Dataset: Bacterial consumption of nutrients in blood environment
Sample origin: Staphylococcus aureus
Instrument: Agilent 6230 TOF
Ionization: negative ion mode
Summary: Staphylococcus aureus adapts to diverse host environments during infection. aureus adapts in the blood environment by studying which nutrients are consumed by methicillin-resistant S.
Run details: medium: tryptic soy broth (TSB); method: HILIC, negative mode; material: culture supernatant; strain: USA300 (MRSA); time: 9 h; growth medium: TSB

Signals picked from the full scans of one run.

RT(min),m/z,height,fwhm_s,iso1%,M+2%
4.12,165.021,2.0e4,95,-,-
4.12,241.091,2.0e4,11,-,-
4.12,294.102,1.3e4,4,-,-
4.12,773.244,1.2e4,23,-,-
4.12,531.244,1.1e4,20,-,-
4.12,438.207,7.0e3,16,-,-
4.12,273.084,6.5e3,8,-,-
4.12,345.181,6.4e3,6,-,-
4.12,300.165,6.2e3,13,-,-
4.12,397.027,5.8e3,7,-,-
4.13,451.231,1.5e4,8,-,-
4.13,361.156,7.9e3,5,-,-
4.13,536.276,7.2e3,15,-,-
4.13,248.046,7.1e3,13,-,-
4.15,495.300,2.9e4,80,-,-
4.15,384.161,2.0e4,51,-,-
4.15,406.195,1.5e4,56,-,-
4.15,303.149,1.3e4,7,-,-
4.15,128.034,8.8e3,116,-,-
4.15,487.222,7.7e3,26,-,-
4.17,206.055,3.7e4,21,-,-
4.17,351.090,1.5e4,6,-,-
4.17,421.190,1.4e4,10,-,-
4.17,450.250,1.2e4,44,-,-
4.17,403.178,1.0e4,12,-,-
4.17,244.036,8.4e3,17,-,-
4.17,512.274,7.0e3,17,-,-
4.17,459.317,7.0e3,46,-,-
4.17,559.236,6.1e3,21,-,-
4.17,632.359,5.5e3,5,-,-
4.17,124.993,5.4e3,8,-,-
4.18,360.179,1.6e4,37,-,-
4.18,510.244,7.8e3,35,-,-
4.18,300.045,7.5e3,14,-,-
4.18,173.053,6.6e3,18,-,-
4.18,783.393,5.9e3,10,-,-
4.20,329.146,3.3e4,18,-,-
4.20,197.998,2.7e4,13,-,-
4.20,162.022,1.5e4,11,-,-
4.20,402.216,1.2e4,24,-,-
4.20,199.996,1.0e4,10,-,-
4.20,459.233,9.3e3,5,-,-
4.20,420.200,5.7e3,13,-,-
4.20,494.221,5.3e3,9,-,-
4.22,449.249,4.7e4,43,-,-
4.22,130.956,4.2e4,61,-,-
4.22,448.227,3.9e4,16,-,-
4.22,292.149,3.6e4,64,-,-
4.22,353.150,3.3e4,24,-,-
4.22,488.233,3.3e4,27,-,-
4.22,116.927,3.1e4,65,-,-
4.22,388.198,2.5e4,52,-,-
4.22,599.526,2.3e4,69,-,-
4.22,289.126,2.0e4,5,-,-
4.22,261.084,1.8e4,16,-,-
4.22,417.123,1.6e4,15,-,-
4.22,541.253,1.6e4,53,-,-
4.22,602.288,1.4e4,25,-,-
4.22,511.130,1.2e4,20,-,-
4.22,594.289,9.5e3,22,-,-
4.22,192.938,9.4e3,64,-,-
4.22,530.243,8.5e3,29,-,-
4.22,501.230,8.5e3,52,-,-
4.22,383.163,8.4e3,9,-,-
4.22,182.037,7.9e3,17,-,-
4.22,177.064,7.3e3,53,-,-
4.22,310.107,7.3e3,9,-,-
4.22,542.288,7.2e3,14,-,-
4.22,437.043,6.3e3,21,-,-
4.23,455.102,3.4e4,48,21,-
4.23,387.118,2.5e4,41,-,-
4.23,102.956,2.2e4,96,-,-
4.23,509.247,2.1e4,49,-,-
4.23,357.116,1.6e4,10,-,-
4.23,374.195,1.5e4,29,-,-
4.23,435.045,7.1e3,48,-,-
4.23,204.972,5.3e3,9,-,-
4.25,331.162,1.8e4,10,-,-
4.25,140.985,1.8e4,113,-,-
4.25,166.017,1.7e4,14,-,-
4.25,419.196,1.3e4,15,-,-
4.25,459.226,1.0e4,6,-,-
4.25,538.221,9.6e3,29,-,-
4.25,483.196,9.4e3,19,-,-
4.25,746.407,8.3e3,30,-,-
4.25,211.029,6.7e3,16,-,-
4.25,171.064,6.6e3,32,-,-
4.25,399.157,6.3e3,9,-,-
4.25,207.061,5.7e3,6,-,-
4.25,506.237,5.4e3,7,-,-
4.27,208.934,3.5e4,25,-,-
4.27,351.185,3.2e4,46,-,-
4.27,538.357,3.1e4,38,-,-
4.27,444.176,3.0e4,32,-,-
4.27,471.274,2.9e4,50,33,-
4.27,373.213,1.9e4,52,-,-
4.27,146.963,1.6e4,37,-,-
4.27,239.053,1.4e4,7,-,-
4.27,139.013,1.4e4,16,-,-
4.27,275.101,1.2e4,15,-,-
4.27,441.199,1.1e4,19,-,-
4.27,405.193,1.1e4,13,-,-
4.27,333.152,8.7e3,18,-,-
4.27,445.075,7.1e3,41,-,-
4.27,654.312,6.2e3,9,-,-
4.27,474.189,6.1e3,12,-,-
4.28,408.186,4.3e4,53,-,-
4.28,485.255,3.6e4,20,-,-
4.28,466.140,1.5e4,10,-,-
4.28,413.192,1.5e4,19,-,-
4.28,511.288,1.4e4,33,-,-
4.28,220.069,1.2e4,56,-,-
4.28,443.230,1.2e4,6,-,-
4.28,175.981,1.2e4,128,-,-
4.28,589.318,8.1e3,23,-,-
4.28,321.115,7.8e3,7,-,-
4.28,264.996,6.9e3,23,-,-
4.28,656.298,6.5e3,26,-,-
4.30,263.997,2.4e4,31,-,-
4.30,92.927,2.3e4,65,-,-
4.30,170.943,1.5e4,55,-,-
4.30,735.452,1.4e4,64,56,-
4.30,218.041,1.4e4,14,-,-
4.30,158.990,1.3e4,145,-,-
4.30,298.104,1.3e4,53,-,-
4.30,547.229,1.2e4,41,-,-
4.30,863.434,8.5e3,34,-,-
4.32,119.946,1.9e4,20,-,-
4.32,94.924,1.5e4,63,-,-
4.32,486.243,1.4e4,16,-,-
4.32,417.211,1.4e4,15,-,-
4.32,328.190,1.4e4,8,-,-
4.32,539.354,1.3e4,44,-,-
4.32,409.184,1.3e4,21,-,-
4.32,430.231,1.2e4,43,-,-
4.32,711.331,1.1e4,26,-,-
4.32,460.174,8.4e3,18,-,-
4.32,473.236,8.3e3,12,-,-
4.32,231.013,8.2e3,26,-,-
4.32,290.123,8.0e3,18,-,-
4.32,121.943,6.6e3,15,-,-
4.32,751.437,5.9e3,32,-,-
4.32,611.297,5.8e3,20,-,-
4.32,306.127,5.8e3,5,-,-
4.33,93.007,4.5e4,94,-,-
4.33,200.047,3.6e4,22,-,-
4.33,529.249,2.5e4,49,-,-
4.33,142.049,2.5e4,10,-,-
4.33,315.110,2.3e4,17,-,-
4.33,398.165,1.9e4,71,-,-
4.33,301.126,1.8e4,8,-,-
4.33,315.150,1.7e4,17,-,-
4.33,318.112,1.4e4,41,-,-
4.33,314.206,1.2e4,28,-,-
4.33,500.199,1.1e4,16,-,-
4.33,299.092,9.9e3,45,-,-
4.33,311.162,9.8e3,78,-,-
4.33,611.192,9.5e3,42,-,-
4.33,247.110,9.1e3,40,-,-
4.33,210.073,8.3e3,25,-,-
4.33,103.001,7.5e3,58,-,-
4.33,543.248,7.5e3,43,-,-
4.33,968.007,7.5e3,50,-,-
4.33,313.097,7.1e3,32,-,-
4.33,578.311,7.1e3,24,-,-
4.33,280.105,6.6e3,6,-,-
4.35,178.026,3.3e4,10,-,-
4.35,574.329,2.8e4,41,37,-
4.35,256.044,2.2e4,10,-,-
4.35,243.132,2.0e4,22,-,-
4.35,164.070,1.9e4,30,-,-
4.35,511.234,1.8e4,33,-,-
4.35,416.165,1.7e4,29,-,-
4.35,180.063,1.6e4,26,-,-
4.35,439.287,1.5e4,25,-,-
4.35,242.034,1.5e4,11,-,-
4.35,202.045,1.4e4,20,-,-
4.35,483.205,1.1e4,6,-,-
4.35,534.294,9.9e3,31,-,-
4.35,278.137,8.1e3,10,-,-
4.35,232.056,6.4e3,6,-,-
4.35,591.283,6.3e3,18,-,-
4.35,549.244,5.8e3,14,-,-
4.37,382.186,4.1e4,55,-,-
4.37,192.031,3.5e4,14,-,-
4.37,428.190,2.7e4,35,-,-
4.37,531.242,2.6e4,15,33,-
4.37,306.024,2.4e4,14,-,-
4.37,490.271,2.3e4,41,-,-
4.37,381.188,2.3e4,17,-,-
4.37,319.116,2.3e4,9,-,-
4.37,271.083,2.2e4,38,-,-
4.37,469.215,2.1e4,42,-,-
4.37,513.243,1.9e4,46,-,-
4.37,507.246,1.9e4,51,43,-
4.37,422.194,1.6e4,26,-,-
4.37,649.512,1.5e4,47,48,-
4.37,180.024,1.4e4,12,-,-
4.37,555.238,1.4e4,44,-,-
4.37,573.315,1.3e4,43,-,-
